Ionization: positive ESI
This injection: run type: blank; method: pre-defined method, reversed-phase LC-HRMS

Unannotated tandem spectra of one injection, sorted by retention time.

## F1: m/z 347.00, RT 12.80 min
73.047:7 73.049:7 80.975:8 87.044:10 87.047:5 89.059:5 91.055:8 95.085:5 98.985:100 98.988:33 101.058:7 101.095:7 101.097:7 103.075:35 152.062:17 165.067:5 165.070:10 166.079:8 209.164:7 216.031:7 229.039:7 229.042:8 229.046:7 240.231:7 341.091:15 341.095:10 341.097:10 341.103:7

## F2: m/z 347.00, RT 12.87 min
67.055:7 73.047:9 81.068:5 83.085:5 87.044:10 89.058:10 91.055:9 95.084:5 98.984:100 100.988:5 101.059:9 101.061:5 103.076:20 104.078:7 152.061:9 152.066:5 165.069:7 165.071:7 209.162:7 209.168:7 227.180:5 229.037:7 229.044:5 230.047:7 240.231:5 341.090:14 341.095:16 341.099:14

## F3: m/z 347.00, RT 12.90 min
73.047:9 73.049:7 80.975:4 81.069:6 87.042:4 87.044:8 87.046:6 91.055:7 95.087:4 98.983:100 98.985:100 98.989:16 100.988:4 101.059:7 103.074:21 103.076:24 152.062:11 152.063:11 165.068:11 166.077:4 167.084:6 215.026:6 229.040:6 229.043:6 240.232:6 341.089:6 341.093:14 341.097:11

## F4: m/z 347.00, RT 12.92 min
67.054:4 73.045:5 73.047:9 77.038:4 87.042:4 87.045:7 95.085:4 98.984:100 101.058:5 101.095:7 103.075:27 152.061:5 152.062:5 164.871:4 165.068:11 165.070:7 209.163:5 229.039:5 229.042:5 229.045:5 240.231:4 240.234:5 247.051:4 254.865:7 265.060:7 322.251:5 341.091:11 341.099:9

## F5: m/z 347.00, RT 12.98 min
73.049:12 80.973:7 87.044:9 87.047:7 91.053:9 91.055:7 98.983:100 98.985:95 98.990:14 101.057:7 101.059:7 101.061:7 103.076:22 103.080:10 152.058:9 152.063:7 161.097:7 165.072:14 166.078:7 167.084:9 167.087:9 171.116:9 229.044:16 282.275:12 282.279:14 341.090:16 341.096:16 342.099:9

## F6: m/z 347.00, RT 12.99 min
69.069:7 73.047:9 75.026:7 81.069:6 87.044:6 91.052:9 91.054:7 98.982:47 98.985:100 101.059:9 101.061:8 103.072:8 103.076:27 152.057:6 152.061:9 152.063:9 165.071:6 166.078:9 227.172:9 228.093:6 229.036:7 229.040:9 240.230:6 240.233:6 265.062:6 282.282:9 331.210:6 341.092:17

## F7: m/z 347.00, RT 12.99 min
67.053:4 67.055:4 73.046:7 75.025:10 75.027:4 75.030:4 81.068:4 87.044:17 89.059:7 91.056:7 97.101:4 98.984:100 100.987:4 100.990:4 101.059:7 101.096:6 103.076:26 113.060:6 152.062:4 152.063:4 152.064:4 165.071:6 229.042:7 282.275:7 282.280:10 341.092:10 341.097:10 341.105:4

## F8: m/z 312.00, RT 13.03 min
69.069:3 75.025:3 77.016:3 77.038:4 91.053:3 95.085:3 98.984:100 133.066:4 137.021:5 137.024:7 137.026:5 149.025:3 152.061:6 153.069:5 153.071:5 153.074:3 159.117:3 159.119:3 215.020:4 215.025:12 215.034:2 228.096:5 233.034:3 248.992:3 251.042:6 251.046:6 251.051:3 281.044:3

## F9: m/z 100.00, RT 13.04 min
60.930:8 62.929:100 62.934:17 62.962:31 64.928:23 64.930:9 65.038:11 67.054:11 69.044:31 69.045:22 72.934:8 72.937:19 72.945:8 77.039:19 79.055:8 80.049:8 80.940:8 80.972:14 80.975:20 80.978:9 81.937:17 81.941:6 91.054:19 91.056:5

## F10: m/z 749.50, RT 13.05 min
89.058:10 133.086:15 164.985:22 177.109:17 179.001:58 180.000:12 184.072:100 249.076:19 263.091:27 265.072:10 281.051:12 283.264:12 341.017:10 355.069:19 356.071:10 429.087:22 547.477:10 601.457:23 601.480:72 602.486:46 603.471:10 604.479:10 641.477:17

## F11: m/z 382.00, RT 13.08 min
69.070:8 71.085:13 73.046:19 95.085:8 101.058:13 101.061:9 109.066:8 111.043:8 129.056:13 149.019:11 149.022:19 149.026:19 266.995:11 266.998:19 267.000:19 267.005:11 283.253:16 283.262:100 283.267:68 283.284:14 284.266:22 284.269:24 310.308:11 310.311:13 327.073:15 327.076:11 327.080:11 327.089:9

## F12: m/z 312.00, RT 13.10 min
75.025:2 81.070:2 95.085:2 98.984:100 135.116:3 137.023:7 137.025:4 149.023:2 152.059:3 152.062:4 153.068:5 153.073:2 165.044:6 165.048:12 165.051:9 215.023:5 215.026:9 215.068:3 228.090:2 251.045:2 310.307:3
